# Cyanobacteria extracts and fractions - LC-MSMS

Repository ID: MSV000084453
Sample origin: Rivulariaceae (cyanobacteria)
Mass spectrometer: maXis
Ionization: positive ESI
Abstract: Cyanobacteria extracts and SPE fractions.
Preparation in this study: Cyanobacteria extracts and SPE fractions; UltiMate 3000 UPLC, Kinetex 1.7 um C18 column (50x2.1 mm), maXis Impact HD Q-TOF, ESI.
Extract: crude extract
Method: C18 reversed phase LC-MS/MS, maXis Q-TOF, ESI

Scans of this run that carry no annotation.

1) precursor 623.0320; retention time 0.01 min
strong (>30%): 477.9855 540.0040 623.0317
medium (5-30%): 331.9431 351.9507 393.9629 413.9709 415.9651 455.9834 475.9899 541.0067 558.0155
weak (<5%): 289.9310 291.9254 353.9462 395.9586 457.9779

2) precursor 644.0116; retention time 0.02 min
strong (>30%): 602.0244 644.0114
medium (5-30%): 355.0594 458.9900 622.0314 637.9657
weak (<5%): 582.0225

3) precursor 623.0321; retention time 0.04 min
strong (>30%): 477.9850 540.0040 623.0322
medium (5-30%): 289.9319 331.9432 351.9520 393.9629 413.9708 415.9661 455.9825 457.9791 475.9895 541.0066 558.0146
weak (<5%): 291.9260 395.9594

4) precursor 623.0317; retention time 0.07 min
strong (>30%): 477.9852 540.0034 623.0320
medium (5-30%): 289.9307 331.9427 351.9515 393.9627 413.9709 415.9662 455.9834 457.9778 475.9897 541.0087 558.0151
weak (<5%): 269.9248 333.9390 353.9451 373.9566 395.9590

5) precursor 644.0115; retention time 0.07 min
strong (>30%): 602.0212 644.0123
medium (5-30%): 288.0351 540.0103 603.0186 622.0327
weak (<5%): 638.9789

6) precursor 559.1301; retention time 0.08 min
strong (>30%): 559.1296
weak (<5%): 132.9603 225.0957 361.8692 462.8555

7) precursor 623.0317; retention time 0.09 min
strong (>30%): 477.9843 540.0031 623.0319
medium (5-30%): 331.9431 351.9505 393.9630 413.9707 415.9657 455.9814 457.9782 475.9885 541.0067 558.0151
weak (<5%): 289.9300 353.9444 478.9839

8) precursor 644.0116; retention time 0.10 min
strong (>30%): 602.0203 644.0093
medium (5-30%): 284.9956 582.0125 603.0225 622.0283
weak (<5%): 237.0655 288.0385 311.0799 455.9823 456.8477 521.9874 604.0348

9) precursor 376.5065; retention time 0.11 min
strong (>30%): 130.9743 148.9885 339.1867 374.1924
medium (5-30%): 166.9902 245.9230 264.9516 315.1569 329.1861 330.9889

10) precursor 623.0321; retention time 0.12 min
strong (>30%): 477.9852 540.0042 623.0316
medium (5-30%): 289.9306 331.9443 351.9507 393.9638 413.9707 415.9649 455.9833 457.9789 475.9897 541.0075 558.0153
weak (<5%): 269.9235

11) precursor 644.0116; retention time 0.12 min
strong (>30%): 602.0236 644.0112
medium (5-30%): 223.0629 288.0345 495.7892 555.9695 582.0222 603.0327 622.0229 622.0752 637.9934 639.9655

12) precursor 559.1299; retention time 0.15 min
strong (>30%): 559.1302
weak (<5%): 224.9156 300.9429 426.8073

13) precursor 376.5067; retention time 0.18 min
strong (>30%): 112.9608 130.9747 148.9870
medium (5-30%): 166.9980 188.8950 232.9468 276.8625 290.9144 294.8923 306.9934 307.9792 314.3631 357.1879

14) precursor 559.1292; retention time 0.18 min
strong (>30%): 559.1289
weak (<5%): 151.9841 245.0786 266.0648 390.8988 467.9201

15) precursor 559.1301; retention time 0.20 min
strong (>30%): 559.1277
medium (5-30%): 218.9658 260.9909 384.9160 404.9316 446.9360 557.1570
weak (<5%): 172.9195 183.9455 184.9344 190.9672 198.9155 200.9537 219.9640 234.9411 262.9793 270.9235 330.9195 336.9080 357.0650 402.9251 403.9218 418.9032 420.9071 478.4260 501.8777

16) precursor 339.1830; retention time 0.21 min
strong (>30%): 182.9411 200.9532 218.9648 219.9671 220.9639
medium (5-30%): 138.9451 154.9431 156.9406 162.9708 172.9551 183.9429 184.9390 190.9672 191.9660 192.9663 201.9530 202.9527 241.9823 314.9448 332.9503
weak (<5%): 144.9597 155.9436 163.9741 164.9678 204.9538 221.9634 240.9376 296.9301 298.9320 333.9480

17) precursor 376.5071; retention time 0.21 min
strong (>30%): 182.9409 200.9529 218.9652
medium (5-30%): 183.9416 184.9388 190.9666 192.9641 201.9540 202.9514 219.9674 220.9649 221.9608 228.9860 232.9816 240.9339 240.9871 241.9812 306.9530 314.9375 332.9517
weak (<5%): 162.9702 210.9735 222.9661 224.9212 230.0134 234.9420 258.9456 262.9881 271.0004 284.9645 288.9394 297.9351 308.9763 333.9518 334.9533 350.9626

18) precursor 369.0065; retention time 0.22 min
strong (>30%): 182.9406 200.9532 218.9647
medium (5-30%): 183.9424 184.9395 190.9250 190.9680 192.9173 201.9532 202.9519 203.0327 204.0378 205.0367 208.9366 210.9352 219.9659 220.9623 226.9468 231.9505 232.9857 233.9534 258.9497 290.9293 304.9152 324.9178 366.1036 367.1013
weak (<5%): 221.9714 228.9463 240.9407 240.9891 250.9660 260.9433 266.8426 322.8742 333.2337

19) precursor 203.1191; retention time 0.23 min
strong (>30%): 157.1095 203.1189
medium (5-30%): 70.0286 88.0058 116.0418 158.1119
weak (<5%): 96.9949 98.0300 108.0503 118.9902 119.9572 130.9906 142.9930 146.0711 154.9928 160.0873 185.0074

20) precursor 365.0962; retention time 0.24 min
strong (>30%): 203.0329 365.0962
medium (5-30%): 185.0214 204.0359

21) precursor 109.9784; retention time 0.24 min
strong (>30%): 107.0417 108.0496
medium (5-30%): 92.0167 93.0243 106.0347
weak (<5%): 65.0014 66.0091

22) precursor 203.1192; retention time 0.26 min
strong (>30%): 108.0503 157.1095 203.1190
medium (5-30%): 70.0281 88.0053 116.0413 158.1118
weak (<5%): 96.9955

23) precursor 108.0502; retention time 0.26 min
strong (>30%): 108.0499
medium (5-30%): 65.0014 92.0169 93.0240 106.0344
weak (<5%): 66.0082 67.0166 77.0058 77.9987 79.0196 80.0146 81.0201 81.0355 94.0276 96.0107 105.0135

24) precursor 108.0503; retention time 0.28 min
strong (>30%): 108.0500
medium (5-30%): 65.0016 92.0166 93.0242 106.0339
weak (<5%): 66.0065 67.0058 67.0166 77.0028 77.9986 79.0194 80.0164 81.0349 91.0196 94.0280 96.0122

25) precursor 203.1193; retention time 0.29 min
strong (>30%): 157.1092 203.1197
medium (5-30%): 70.0285 88.0049 108.0510 116.0405 158.0925 160.0892
weak (<5%): 60.0425 96.9965 98.0632 144.0387 145.0639 146.0726 154.9958

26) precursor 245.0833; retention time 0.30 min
strong (>30%): 112.0822 158.0940 199.1608 245.0837
medium (5-30%): 86.0635 102.0230 108.0503 120.0521 127.0225 128.0416 130.0948 134.0003 137.0435 138.0276 152.0461 152.1195 169.0113 177.9895 197.1078 200.1640
weak (<5%): 84.0103 95.0166 96.0128 112.0229 113.0040 118.9900 126.0259 130.0426 140.0791 152.0842 154.9935 170.0561 173.0052 185.0303 194.0111 243.1206

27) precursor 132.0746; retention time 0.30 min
strong (>30%): 86.0624
medium (5-30%): 69.0331 84.0092 87.0673 103.0231 117.0273 130.0370

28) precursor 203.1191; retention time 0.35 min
strong (>30%): 157.1091 172.0163 203.1192
medium (5-30%): 70.0282 88.0042 96.9955 108.0497 116.0195 116.0413 128.0213 143.0467 144.0193 145.0193 158.1103 161.0052 173.0187 190.0290
weak (<5%): 60.0438 79.0208 98.0320 102.0242 105.0397 107.0046 114.9929 117.0260 119.9619 130.0383 135.9982 138.0276 142.0391 142.9903 145.0433 146.0667 154.9990 157.0542 191.0287

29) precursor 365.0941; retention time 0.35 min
strong (>30%): 203.0332 365.0961
medium (5-30%): 185.0206 363.1891
weak (<5%): 136.0352 204.0376 303.0846

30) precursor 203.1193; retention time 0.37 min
strong (>30%): 157.1091 203.1189
medium (5-30%): 70.0277 88.0058 96.9979 108.0511 116.0205 116.0411 144.0174 172.0169 190.0285
weak (<5%): 60.0459 69.9922 88.0421 98.0289 105.0391 113.9320 114.9958 115.0252 117.0224 117.0426 121.0355 127.0298 139.0262 142.9922 143.0477 144.0403 144.0523 145.0040 145.0417 146.0703 154.9927 157.0549 158.0573 173.0175 187.0306

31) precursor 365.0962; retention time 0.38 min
strong (>30%): 203.0328 365.0956
medium (5-30%): 136.0340 185.0203 204.0348
weak (<5%): 108.0506 137.0212

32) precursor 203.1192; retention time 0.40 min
strong (>30%): 116.0407 157.1089 203.1202
medium (5-30%): 70.0276 88.0057 91.0205 96.9996 116.0226 129.0427 130.9925 144.0197 145.0228 147.0060 158.1124 161.0376
weak (<5%): 79.0199 88.0411 105.0405 108.0252 108.0452 116.9885 128.0219 130.0361 133.0032 140.0219 141.0566 142.9941 146.0337 147.0289 154.9965 156.0040 159.0728 160.0362 169.0443 172.0181 185.0925

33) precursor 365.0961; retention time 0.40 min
strong (>30%): 203.0331 365.0968
medium (5-30%): 136.0357 185.0215 204.0379
weak (<5%): 108.0501 131.0584 137.0205 255.0972 363.2155

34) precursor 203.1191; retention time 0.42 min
strong (>30%): 157.1089 203.1192
medium (5-30%): 70.0280 96.9965 116.0199 116.0400 120.0507 130.0390 142.9945 143.0451 158.0371 161.0945 162.0317 187.0269
weak (<5%): 60.0416 88.0065 91.0222 107.0199 114.9930 124.9804 129.0350 130.9899 132.0192 135.0043 144.0189 144.0522 145.0239 146.0751 154.9926 160.0894 175.0781 185.0064 188.0909 194.0447 197.0460 200.0534

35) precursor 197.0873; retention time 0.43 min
strong (>30%): 182.0622 197.0873
medium (5-30%): 181.0553 183.0656
weak (<5%): 115.0246 154.0417 155.0475

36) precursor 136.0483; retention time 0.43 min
strong (>30%): 91.0212 119.0069
medium (5-30%): 64.9989 77.9980 80.9983 91.9905 92.0212 94.0306 103.0252 110.0050 120.9997
weak (<5%): 85.0164 94.0074 110.0288 110.9885

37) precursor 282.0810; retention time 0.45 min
strong (>30%): 75.0084 137.0189 176.0101 192.0059
medium (5-30%): 105.0377 117.0276 121.0361 124.0478 124.0835 135.0549 144.0157 145.0221 146.0429 147.0531 149.0359 153.0295 159.0517 164.0511 166.1359 176.0546 177.0100 181.0293 193.1508 198.0457 203.0110 204.0452 207.0320 208.0389 220.0797 235.0676 239.1597 251.1097 265.0883 280.1410
weak (<5%): 155.0292 160.0542

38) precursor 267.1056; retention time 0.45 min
strong (>30%): 137.0207 148.0505 153.0165 182.0296 192.0052 236.1119 267.1051
medium (5-30%): 93.0360 95.0163 98.9446 103.0242 105.0377 107.0200 108.0474 120.0500 121.0344 134.0178 145.0028 146.0367 147.0159 152.0442 162.0690 165.0185 167.0342 179.0337 180.0855 181.0637 183.0659 187.0704 191.0573 205.0335 208.0774 219.0894 223.1006 235.0651 237.0504

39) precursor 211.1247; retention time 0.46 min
strong (>30%): 122.0316 138.1021 154.0539
medium (5-30%): 67.0160 70.0290 79.0212 91.0200 92.0160 93.0258 94.0306 95.0172 98.0277 106.0342 108.0519 118.0368 120.9971 124.0123 127.0454 136.0480 137.0579 138.0278 139.0376 140.0471 149.0501 150.0279 150.0638 152.0445 153.0542 161.0043 164.0449 166.0625 168.0788 178.0656 180.0446 185.0467 211.1249

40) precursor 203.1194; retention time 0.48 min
strong (>30%): 157.1087 203.1187
medium (5-30%): 70.0279 84.9249 88.0070 91.0220 95.0399 105.0387 115.0220 115.9743 116.0419 128.0334 129.0461 130.0363 142.9919 144.0554 146.0364 146.0725 147.0047 148.9993 158.0361 158.1127 159.0664 162.0712 166.9936 170.0577 173.0072 174.0703 201.0843
weak (<5%): 81.0356 118.9895 121.0003 130.9898 139.0027 160.0869 172.0163
